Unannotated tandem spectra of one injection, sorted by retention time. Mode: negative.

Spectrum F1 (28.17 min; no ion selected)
Ion m/z	I(rel) %
706.0000	99
721.2000	99
725.2000	100
731.3000	100
761.4000	99
763.9000	99
800.3000	99
806.8000	99
810.5000	99
813.0000	100
875.7000	99
877.0000	99
896.1000	100
912.3000	99

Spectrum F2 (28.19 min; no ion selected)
Ion m/z	I(rel) %
712.9000	100
728.0000	99
743.1000	99
745.6000	99
759.6000	99
772.1000	100
807.3000	99
814.8000	100
845.0000	100
864.9000	100
887.6000	100
893.8000	99
900.3000	99
910.2000	99

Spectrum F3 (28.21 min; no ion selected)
Ion m/z	I(rel) %
708.8000	92
721.6000	92
744.0000	92
753.9000	92
754.7000	100
757.8000	92
777.7000	92
790.2000	92
796.6000	92
805.4000	92
830.5000	93
875.6000	93
881.9000	92
918.3000	93

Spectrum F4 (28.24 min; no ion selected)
Ion m/z	I(rel) %
707.0000	99
716.1000	99
722.5000	100
736.2000	99
752.5000	100
786.3000	99
788.8000	99
811.5000	99
844.1000	99
845.2000	99
854.1000	100
860.5000	99
880.4000	99
916.8000	99

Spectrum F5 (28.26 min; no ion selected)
Ion m/z	I(rel) %
730.6000	98
734.4000	98
750.5000	98
770.7000	98
784.3000	98
790.6000	98
796.9000	98
809.5000	98
826.9000	98
835.8000	98
852.3000	98
860.6000	100
868.7000	98
888.8000	98

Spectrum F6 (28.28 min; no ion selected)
Ion m/z	I(rel) %
720.1000	93
752.8000	94
765.6000	94
771.7000	94
777.9000	94
781.6000	94
792.5000	100
801.9000	94
818.2000	94
838.1000	94
841.8000	93
899.8000	94
903.5000	94
909.7000	94

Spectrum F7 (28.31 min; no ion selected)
Ion m/z	I(rel) %
714.8000	99
733.7000	99
749.9000	99
767.4000	99
776.3000	100
798.0000	99
802.7000	99
812.6000	99
836.4000	100
849.2000	99
855.4000	100
871.8000	99
881.7000	100
914.4000	99

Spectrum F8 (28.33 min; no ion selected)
Ion m/z	I(rel) %
705.6000	60
765.6000	60
774.6000	60
785.6000	60
810.9000	60
812.8000	89
834.7000	60
837.3000	60
851.1000	60
863.8000	60
870.0000	60
896.3000	60
902.6000	60
911.9000	100

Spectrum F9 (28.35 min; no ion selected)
Ion m/z	I(rel) %
700.6000	99
736.9000	99
754.2000	99
769.4000	99
776.8000	100
785.9000	99
789.4000	99
805.7000	100
809.5000	99
813.2000	99
849.4000	99
862.2000	99
911.0000	99
914.8000	99

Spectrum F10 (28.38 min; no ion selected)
Ion m/z	I(rel) %
735.4000	100
748.0000	100
751.8000	99
774.3000	99
790.4000	99
803.2000	99
807.1000	100
824.5000	100
826.9000	99
837.3000	99
854.4000	99
879.7000	99
886.1000	100
896.0000	100

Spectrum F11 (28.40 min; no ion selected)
Ion m/z	I(rel) %
710.0000	96
716.4000	96
720.1000	97
726.6000	96
730.3000	96
762.7000	96
779.0000	96
805.3000	96
816.4000	96
819.1000	96
835.5000	97
874.4000	96
890.7000	96
918.9000	100

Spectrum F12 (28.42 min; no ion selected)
Ion m/z	I(rel) %
712.5000	59
715.0000	59
747.6000	60
753.4000	100
781.4000	60
784.0000	59
800.2000	59
810.2000	59
814.1000	60
827.7000	60
833.0000	59
866.7000	59
872.7000	59
919.2000	60

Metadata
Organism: Homo sapiens
This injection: strain: hMEC FL2; method: NL87 scan; material: mammary epithelial stem-like cells
Title: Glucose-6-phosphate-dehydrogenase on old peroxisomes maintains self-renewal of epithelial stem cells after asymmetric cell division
